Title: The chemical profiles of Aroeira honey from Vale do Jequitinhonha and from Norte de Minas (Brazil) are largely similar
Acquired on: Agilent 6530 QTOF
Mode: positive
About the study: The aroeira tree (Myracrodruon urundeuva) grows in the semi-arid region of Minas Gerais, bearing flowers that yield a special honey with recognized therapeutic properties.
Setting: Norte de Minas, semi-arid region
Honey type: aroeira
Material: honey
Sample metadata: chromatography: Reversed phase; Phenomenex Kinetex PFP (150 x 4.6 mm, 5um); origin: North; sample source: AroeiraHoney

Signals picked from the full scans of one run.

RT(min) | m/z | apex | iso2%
11.45 | 332.135 | 2.1e3 | -
11.45 | 112.949 | 1.6e3 | -
11.45 | 263.086 | 1.5e3 | -
11.45 | 297.233 | 1.4e3 | -
11.45 | 336.100 | 1.3e3 | -
11.45 | 211.125 | 2.3e3 | -
11.45 | 273.097 | 2.1e3 | -
11.45 | 201.118 | 1.6e3 | -
11.45 | 214.032 | 1.6e3 | -
11.45 | 204.001 | 1.4e3 | -
11.45 | 352.096 | 1.3e3 | -
11.45 | 403.181 | 1.0e3 | -
11.46 | 174.087 | 2.3e3 | -
11.46 | 350.066 | 1.8e3 | -
11.46 | 263.038 | 1.5e3 | -
11.46 | 249.105 | 1.3e3 | -
11.46 | 401.161 | 1.3e3 | -
11.46 | 339.227 | 1.2e3 | -
11.47 | 261.125 | 1.1e3 | -
11.48 | 243.115 | 1.2e3 | -
11.49 | 144.041 | 3.5e3 | -
11.49 | 230.009 | 2.0e3 | -
11.49 | 111.086 | 1.8e3 | -
11.49 | 395.197 | 1.8e3 | -
11.49 | 179.138 | 1.4e3 | -
11.49 | 116.046 | 1.2e3 | -
11.49 | 119.100 | 1.1e3 | -
11.50 | 241.939 | 2.2e3 | -
11.50 | 374.147 | 1.2e3 | -
11.50 | 350.096 | 1.5e3 | -
11.51 | 270.083 | 3.2e3 | -
11.51 | 116.971 | 1.3e3 | -
11.51 | 239.084 | 1.3e3 | -
11.51 | 155.101 | 1.1e3 | -
11.52 | 163.071 | 2.1e3 | -
11.52 | 352.100 | 1.2e3 | -
11.53 | 283.140 | 5.2e3 | -
11.53 | 392.183 | 1.4e3 | -
11.54 | 136.072 | 2.5e3 | -
11.54 | 368.068 | 1.2e3 | -
11.55 | 384.199 | 3.3e3 | -
11.55 | 309.120 | 2.7e3 | -
11.55 | 317.121 | 1.5e3 | -
11.55 | 259.116 | 1.2e3 | -
11.55 | 132.076 | 1.1e3 | -
11.55 | 363.115 | 1.1e3 | -
11.55 | 105.029 | 1.1e3 | -
11.55 | 122.124 | 1.0e3 | -
11.56 | 267.113 | 4.0e3 | -
11.56 | 377.147 | 2.9e3 | -
11.56 | 235.088 | 2.9e3 | -
11.56 | 300.155 | 2.0e3 | -
11.56 | 172.073 | 1.1e3 | -
11.56 | 359.138 | 1.1e3 | -
11.56 | 296.126 | 3.6e3 | -
11.56 | 171.145 | 3.0e3 | -
11.56 | 282.110 | 1.7e3 | -
11.56 | 351.136 | 1.4e3 | -
11.56 | 515.150 | 1.3e3 | -
11.56 | 273.164 | 1.3e3 | -
11.56 | 303.136 | 1.2e3 | -
11.56 | 339.223 | 1.1e3 | -
11.56 | 428.101 | 1.1e3 | -
11.56 | 367.127 | 1.0e3 | -
11.57 | 255.054 | 4.3e3 | -
11.57 | 414.265 | 3.1e3 | -
11.57 | 212.085 | 2.6e3 | -
11.57 | 172.035 | 2.3e3 | -
11.57 | 361.148 | 1.5e3 | -
11.57 | 339.131 | 1.3e3 | -
11.57 | 410.172 | 1.3e3 | -
11.57 | 477.162 | 1.3e3 | -
11.57 | 334.148 | 1.1e3 | -
11.57 | 279.004 | 1.0e3 | -
11.58 | 421.167 | 5.0e3 | 31
11.58 | 625.245 | 4.9e3 | -
11.58 | 603.267 | 4.7e3 | -
11.58 | 185.112 | 2.6e3 | -
11.58 | 153.018 | 2.6e3 | -
11.58 | 135.076 | 2.6e3 | -
11.58 | 407.120 | 2.6e3 | -
11.58 | 389.107 | 2.3e3 | -
11.58 | 171.096 | 2.3e3 | -
11.58 | 441.168 | 1.6e3 | -
11.58 | 443.160 | 1.6e3 | -
11.58 | 336.117 | 1.6e3 | -
11.58 | 647.227 | 1.6e3 | -
11.58 | 610.261 | 1.5e3 | -
11.58 | 481.108 | 1.4e3 | -
11.58 | 325.032 | 1.4e3 | -
11.58 | 402.179 | 1.3e3 | -
11.58 | 436.180 | 1.3e3 | -
11.58 | 641.214 | 1.3e3 | -
11.58 | 311.006 | 1.3e3 | -
11.58 | 513.143 | 1.3e3 | -
11.58 | 253.103 | 1.2e3 | -
11.59 | 431.133 | 4.9e3 | -
11.59 | 249.037 | 4.3e3 | -
11.59 | 193.066 | 4.3e3 | -
11.59 | 387.187 | 4.3e3 | -
